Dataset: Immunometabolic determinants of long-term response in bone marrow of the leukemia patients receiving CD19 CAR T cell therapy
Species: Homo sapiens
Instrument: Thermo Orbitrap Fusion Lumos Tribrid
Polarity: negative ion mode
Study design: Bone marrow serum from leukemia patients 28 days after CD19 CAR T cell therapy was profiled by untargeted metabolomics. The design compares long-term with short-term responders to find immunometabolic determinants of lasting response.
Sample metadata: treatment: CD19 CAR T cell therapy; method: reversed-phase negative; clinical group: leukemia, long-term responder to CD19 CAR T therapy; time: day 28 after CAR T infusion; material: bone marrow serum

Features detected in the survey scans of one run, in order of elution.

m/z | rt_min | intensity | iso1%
538.996 | 11.02 | 3.6e5 | -
470.990 | 11.02 | 3.6e5 | -
201.077 | 11.02 | 3.5e5 | -
421.030 | 11.02 | 3.5e5 | -
359.208 | 11.03 | 8.0e5 | -
287.114 | 11.03 | 7.9e5 | -
543.047 | 11.03 | 7.3e5 | -
254.987 | 11.03 | 6.8e5 | -
395.317 | 11.03 | 6.6e5 | -
231.087 | 11.03 | 6.6e5 | -
231.932 | 11.03 | 6.5e5 | -
273.098 | 11.03 | 6.5e5 | -
259.082 | 11.03 | 6.3e5 | -
329.161 | 11.03 | 6.2e5 | -
433.048 | 11.03 | 6.1e5 | -
136.892 | 11.03 | 5.7e5 | -
134.865 | 11.03 | 5.4e5 | -
559.473 | 11.03 | 5.4e5 | -
473.282 | 11.03 | 4.9e5 | -
187.061 | 11.03 | 4.9e5 | -
343.140 | 11.03 | 4.8e5 | -
189.040 | 11.03 | 4.7e5 | -
427.041 | 11.03 | 4.5e5 | -
575.054 | 11.03 | 4.5e5 | -
213.077 | 11.03 | 4.5e5 | -
573.038 | 11.03 | 4.2e5 | -
271.119 | 11.03 | 4.1e5 | -
597.056 | 11.03 | 4.0e5 | -
455.034 | 11.03 | 3.9e5 | -
548.999 | 11.03 | 3.9e5 | -
130.929 | 11.03 | 3.8e5 | -
475.040 | 11.03 | 3.8e5 | -
423.027 | 11.03 | 3.7e5 | -
412.987 | 11.03 | 3.6e5 | -
465.037 | 11.03 | 3.4e5 | -
229.108 | 11.04 | 4.8e5 | -
448.987 | 11.04 | 4.2e5 | -
526.996 | 11.04 | 3.6e5 | -
551.015 | 11.06 | 3.9e5 | -
497.385 | 11.07 | 9.9e5 | -
132.868 | 11.07 | 8.2e5 | -
479.374 | 11.07 | 3.9e5 | -
215.092 | 11.08 | 9.1e5 | -
273.134 | 11.08 | 5.5e5 | -
257.103 | 11.08 | 4.8e5 | -
157.051 | 11.09 | 9.8e5 | -
259.119 | 11.09 | 5.2e5 | -
159.066 | 11.09 | 5.2e5 | -
243.087 | 11.09 | 4.9e5 | -
559.398 | 11.09 | 4.5e5 | -
533.384 | 11.12 | 4.5e5 | -
525.056 | 11.12 | 3.9e5 | -
509.385 | 11.13 | 1.1e6 | -
375.026 | 11.13 | 4.0e5 | -
443.034 | 11.13 | 4.0e5 | -
427.040 | 11.13 | 3.6e5 | -
185.003 | 11.13 | 3.3e5 | -
188.998 | 11.14 | 5.6e5 | -
369.193 | 11.14 | 4.4e5 | -
495.046 | 11.14 | 3.4e5 | -
404.981 | 11.14 | 3.3e5 | -
591.048 | 11.15 | 3.2e5 | -
639.028 | 11.16 | 4.2e5 | -
492.993 | 11.16 | 3.7e5 | -
433.333 | 11.17 | 8.3e5 | -
381.337 | 11.17 | 5.5e5 | -
651.027 | 11.17 | 4.3e5 | -
581.006 | 11.17 | 3.7e5 | -
516.993 | 11.17 | 3.3e5 | -
258.981 | 11.18 | 4.4e5 | -
515.034 | 11.18 | 3.8e5 | -
134.895 | 11.19 | 1.1e6 | -
286.994 | 11.20 | 8.6e5 | -
354.983 | 11.20 | 7.5e5 | -
127.001 | 11.20 | 6.1e5 | -
535.401 | 11.20 | 5.4e5 | -
246.982 | 11.20 | 5.3e5 | -
265.010 | 11.20 | 5.0e5 | -
233.004 | 11.20 | 4.3e5 | -
128.997 | 11.20 | 3.9e5 | -
334.995 | 11.21 | 1.1e6 | -
398.209 | 11.21 | 7.6e5 | -
335.014 | 11.21 | 7.0e5 | -
236.996 | 11.21 | 4.7e5 | -
621.038 | 11.21 | 4.0e5 | -
285.016 | 11.22 | 4.3e5 | -
307.001 | 11.24 | 1.0e6 | -
397.030 | 11.24 | 7.3e5 | -
245.004 | 11.24 | 4.9e5 | -
116.996 | 11.24 | 4.7e5 | -
521.421 | 11.24 | 3.7e5 | -
482.990 | 11.24 | 3.5e5 | -
518.990 | 11.24 | 3.4e5 | -
470.990 | 11.24 | 3.3e5 | -
565.448 | 11.26 | 8.0e5 | -
615.009 | 11.26 | 5.8e5 | -
173.003 | 11.26 | 4.2e5 | -
581.045 | 11.26 | 3.3e5 | -
589.012 | 11.27 | 3.5e5 | -
171.007 | 11.28 | 3.0e5 | -
435.348 | 11.29 | 6.4e5 | -
427.021 | 11.30 | 8.8e5 | -
224.998 | 11.30 | 4.2e5 | -
361.029 | 11.30 | 3.4e5 | -
383.031 | 11.30 | 3.0e5 | -
206.988 | 11.31 | 4.7e5 | -
223.020 | 11.33 | 6.8e5 | -
197.003 | 11.33 | 5.9e5 | -
856.604 | 11.33 | 4.1e5 | -
355.000 | 11.34 | 1.1e6 | -
305.023 | 11.34 | 8.6e5 | -
422.990 | 11.34 | 4.9e5 | -
131.035 | 11.34 | 4.6e5 | -
439.343 | 11.35 | 8.5e5 | -
326.989 | 11.35 | 8.1e5 | -
467.014 | 11.36 | 1.1e6 | -
533.043 | 11.36 | 9.9e5 | -
491.374 | 11.36 | 9.5e5 | -
483.045 | 11.36 | 9.0e5 | -
346.995 | 11.36 | 8.9e5 | -
507.028 | 11.36 | 8.5e5 | -
345.016 | 11.36 | 8.1e5 | -
491.034 | 11.36 | 6.6e5 | -
661.031 | 11.36 | 5.6e5 | -
599.035 | 11.36 | 5.5e5 | -
409.030 | 11.36 | 5.3e5 | -
525.037 | 11.36 | 5.2e5 | -
641.045 | 11.36 | 4.6e5 | -
263.012 | 11.36 | 4.4e5 | -
330.982 | 11.36 | 3.6e5 | -
319.039 | 11.36 | 3.5e5 | -
479.034 | 11.37 | 1.2e6 | -
417.017 | 11.37 | 1.1e6 | -
481.030 | 11.37 | 9.4e5 | -
441.019 | 11.37 | 9.2e5 | -
531.028 | 11.37 | 8.3e5 | -
363.027 | 11.37 | 7.3e5 | -
152.997 | 11.37 | 7.3e5 | -
429.037 | 11.37 | 7.1e5 | -
301.010 | 11.37 | 6.9e5 | -
273.134 | 11.37 | 6.8e5 | -
541.031 | 11.37 | 6.6e5 | -
493.031 | 11.37 | 6.4e5 | -
593.044 | 11.37 | 6.4e5 | -
266.987 | 11.37 | 6.3e5 | -
499.041 | 11.37 | 6.3e5 | -
565.447 | 11.37 | 6.1e5 | -
248.902 | 11.37 | 6.1e5 | -
395.033 | 11.37 | 5.7e5 | -
575.035 | 11.37 | 5.5e5 | -
647.016 | 11.37 | 5.2e5 | -
493.050 | 11.37 | 4.9e5 | -
514.996 | 11.37 | 4.6e5 | -
597.055 | 11.37 | 4.5e5 | -
525.056 | 11.37 | 4.5e5 | -
211.000 | 11.37 | 4.5e5 | -
378.983 | 11.37 | 3.4e5 | -
495.028 | 11.38 | 1.2e6 | -
113.926 | 11.38 | 7.4e5 | -
457.031 | 11.38 | 7.0e5 | -
425.024 | 11.38 | 6.7e5 | -
539.035 | 11.38 | 6.6e5 | -
563.034 | 11.38 | 6.0e5 | -
489.037 | 11.38 | 6.0e5 | -
417.037 | 11.38 | 5.2e5 | -
465.055 | 11.38 | 5.1e5 | -
231.005 | 11.38 | 4.8e5 | -
307.019 | 11.38 | 3.8e5 | -
385.010 | 11.39 | 1.0e6 | -
186.999 | 11.39 | 5.6e5 | -
187.061 | 11.39 | 4.6e5 | -
317.023 | 11.39 | 3.9e5 | -
449.024 | 11.40 | 9.6e5 | -
433.030 | 11.40 | 5.3e5 | -
470.990 | 11.40 | 4.2e5 | -
565.049 | 11.41 | 7.9e5 | -
331.021 | 11.41 | 7.1e5 | -
278.988 | 11.41 | 6.9e5 | -
463.040 | 11.41 | 5.4e5 | -
164.997 | 11.41 | 5.4e5 | -
533.025 | 11.41 | 5.3e5 | -
443.034 | 11.41 | 5.2e5 | -
414.984 | 11.41 | 4.1e5 | -
397.011 | 11.42 | 1.0e6 | -
451.021 | 11.42 | 7.2e5 | -
128.929 | 11.42 | 6.8e5 | -
293.003 | 11.42 | 5.1e5 | -
593.025 | 11.42 | 4.5e5 | -
423.028 | 11.42 | 4.5e5 | -
451.039 | 11.43 | 1.2e6 | -
435.027 | 11.43 | 1.2e6 | -
400.148 | 11.43 | 1.2e6 | -
411.008 | 11.43 | 1.1e6 | -
527.035 | 11.43 | 1.1e6 | -
349.011 | 11.43 | 1.1e6 | -
445.031 | 11.43 | 1.0e6 | -
324.992 | 11.43 | 1.0e6 | -
377.004 | 11.43 | 1.0e6 | -
231.932 | 11.43 | 9.9e5 | -
365.004 | 11.43 | 9.8e5 | -
